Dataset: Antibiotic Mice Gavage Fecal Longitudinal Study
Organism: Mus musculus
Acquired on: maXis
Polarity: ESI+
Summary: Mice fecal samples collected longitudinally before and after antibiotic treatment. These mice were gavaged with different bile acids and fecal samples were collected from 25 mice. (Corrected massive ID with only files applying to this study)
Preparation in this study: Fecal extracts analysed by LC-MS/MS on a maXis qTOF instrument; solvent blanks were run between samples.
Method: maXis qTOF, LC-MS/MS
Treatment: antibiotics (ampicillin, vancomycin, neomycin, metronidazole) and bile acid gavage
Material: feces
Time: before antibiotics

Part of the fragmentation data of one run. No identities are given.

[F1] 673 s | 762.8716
# mz	abundance
115.075	0.800
117.091	0.675
157.123	0.757
175.132	0.877
186.123	0.573
215.145	1.000
233.175	0.666
244.164	0.819
273.188	0.722
302.206	0.605
409.264	0.425
438.287	0.719
447.292	0.488
467.312	0.589
496.327	0.443
505.335	0.511
563.372	0.426
737.512	0.453

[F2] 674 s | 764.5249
# mz	abundance
117.090	0.500
157.121	0.622
175.132	0.573
186.124	1.000
215.146	0.566
233.172	0.523
244.165	0.558
247.828	0.604
267.177	0.392
273.188	0.521
351.223	0.377
389.250	0.415
438.289	0.484
447.293	0.503
467.313	0.512
496.331	0.364
505.329	0.371
764.527	0.696

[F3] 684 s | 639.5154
# mz	abundance
117.090	0.061
135.002	0.055
182.151	0.055
186.128	0.062
233.176	0.055
283.264	0.110
330.235	0.060
337.162	0.055
339.261	0.057
353.259	0.080
447.295	0.077
503.324	0.059
505.339	0.068
605.453	0.099
606.454	0.135
639.511	1.000

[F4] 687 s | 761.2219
# mz	abundance
117.090	0.782
175.133	0.549
186.122	1.000
215.144	0.735
233.177	0.749
244.165	0.549
273.189	0.633
380.246	0.546
389.249	0.469
409.269	0.601
438.285	0.539
447.294	0.659
467.306	0.647
467.808	0.485
496.330	0.719
525.348	0.489
679.457	0.529
737.502	0.596

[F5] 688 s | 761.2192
# mz	abundance
117.091	0.754
157.119	0.421
175.134	0.844
186.123	1.000
215.144	0.796
233.176	0.792
244.165	0.686
247.829	0.408
273.187	0.652
380.247	0.420
409.265	0.437
438.290	0.598
438.790	0.415
447.290	0.825
467.306	0.443
496.326	0.550
621.413	0.427
679.455	0.453

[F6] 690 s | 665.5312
# mz	abundance
134.998	0.042
160.043	0.021
236.030	0.020
325.236	0.119
326.240	0.042
335.253	0.018
339.294	0.021
353.264	0.028
354.272	0.023
415.011	0.020
448.305	0.024
475.212	0.023
506.286	0.025
602.533	0.018
605.469	0.024
662.445	0.019
663.519	0.022
665.530	1.000

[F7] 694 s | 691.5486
# mz	abundance
109.074	0.031
137.021	0.026
142.899	0.031
188.029	0.028
291.081	0.027
353.264	0.121
354.287	0.031
378.202	0.033
563.379	0.038
691.545	1.000

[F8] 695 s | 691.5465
# mz	abundance
115.043	0.044
116.043	0.020
117.092	0.025
175.033	0.031
353.267	0.101
361.270	0.034
573.374	0.024
604.496	0.023
665.410	0.022
689.481	0.022
691.544	1.000

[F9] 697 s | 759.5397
# mz	abundance
117.091	0.444
157.120	0.146
175.132	0.217
233.174	0.341
255.151	0.177
291.212	0.155
389.248	0.321
409.270	0.185
447.293	0.574
505.337	0.293
563.377	0.198
621.412	0.163
639.515	0.183
640.496	0.201
679.473	0.143
691.542	1.000
692.553	0.320
737.511	0.229

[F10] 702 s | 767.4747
# mz	abundance
101.072	0.257
157.123	0.062
186.125	0.063
233.176	0.077
289.140	0.063
389.250	0.071
593.536	0.088
639.492	1.000
640.497	0.528
641.485	0.107
642.505	0.091
709.520	0.412
710.543	0.112
711.508	0.081
739.516	0.070
764.189	0.062
764.883	0.083
765.560	0.111

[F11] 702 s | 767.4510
# mz	abundance
98.915	0.055
101.072	0.289
215.149	0.081
352.166	0.061
359.245	0.057
408.749	0.053
447.289	0.061
448.291	0.061
592.530	0.077
639.494	1.000
640.497	0.470
641.502	0.189
679.474	0.075
709.530	0.348
710.533	0.074
711.549	0.084
764.523	0.096
765.584	0.058

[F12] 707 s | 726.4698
# mz	abundance
685.436	1.000
686.436	0.543
687.447	0.146

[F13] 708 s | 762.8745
# mz	abundance
101.071	1.000
115.074	0.179
117.090	0.335
157.122	0.344
175.132	0.436
186.124	0.230
215.161	0.202
233.175	0.270
244.164	0.174
409.268	0.184
438.285	0.163
447.297	0.157
467.311	0.188
505.329	0.156
621.413	0.167
639.495	0.323
679.462	0.139
737.507	0.144

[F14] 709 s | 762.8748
# mz	abundance
101.071	1.000
115.077	0.286
117.091	0.630
157.120	0.381
175.132	0.540
186.124	0.695
206.135	0.311
215.142	0.393
233.172	0.707
244.166	0.386
273.188	0.439
380.249	0.295
389.255	0.309
438.289	0.281
563.381	0.282
639.491	0.534
679.459	0.414
737.506	0.311

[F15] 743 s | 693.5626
# mz	abundance
176.067	0.075
264.261	0.060
311.010	0.065
342.004	0.055
354.280	0.071
363.291	0.062
371.732	0.065
421.062	0.055
579.532	0.058
622.413	0.079
693.563	1.000

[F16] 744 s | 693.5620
# mz	abundance
115.019	0.041
255.176	0.051
353.262	0.042
438.287	0.060
679.442	0.043
693.568	1.000

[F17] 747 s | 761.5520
# mz	abundance
102.072	0.070
332.187	0.054
377.011	0.071
641.495	0.073
642.513	0.101
693.564	1.000
694.568	0.598
695.575	0.221

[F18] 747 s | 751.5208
# mz	abundance
221.230	0.058
256.817	0.052
353.269	0.073
354.982	0.051
435.317	0.075
484.388	0.064
615.505	0.064
693.444	0.054
693.562	1.000
694.027	0.052
694.565	0.462
695.568	0.222

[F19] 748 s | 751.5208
# mz	abundance
99.085	0.055
205.049	0.052
206.094	0.053
353.266	0.105
438.155	0.060
615.496	0.071
693.563	1.000
694.566	0.637
695.571	0.158

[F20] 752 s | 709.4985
# mz	abundance
187.024	0.060
208.993	0.051
216.022	0.055
337.277	0.128
361.278	0.081
641.509	1.000
642.504	0.272
643.454	0.050
643.520	0.057

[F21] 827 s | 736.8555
# mz	abundance
85.049	0.078
159.092	0.241
173.129	1.000
174.134	0.081
186.088	0.101
189.086	0.062
201.124	0.381
202.126	0.075
258.155	0.107
316.173	0.089
319.144	0.055
438.233	0.060
449.144	0.056
554.780	0.059
622.029	0.067
644.009	0.481
644.978	0.055
645.035	0.078
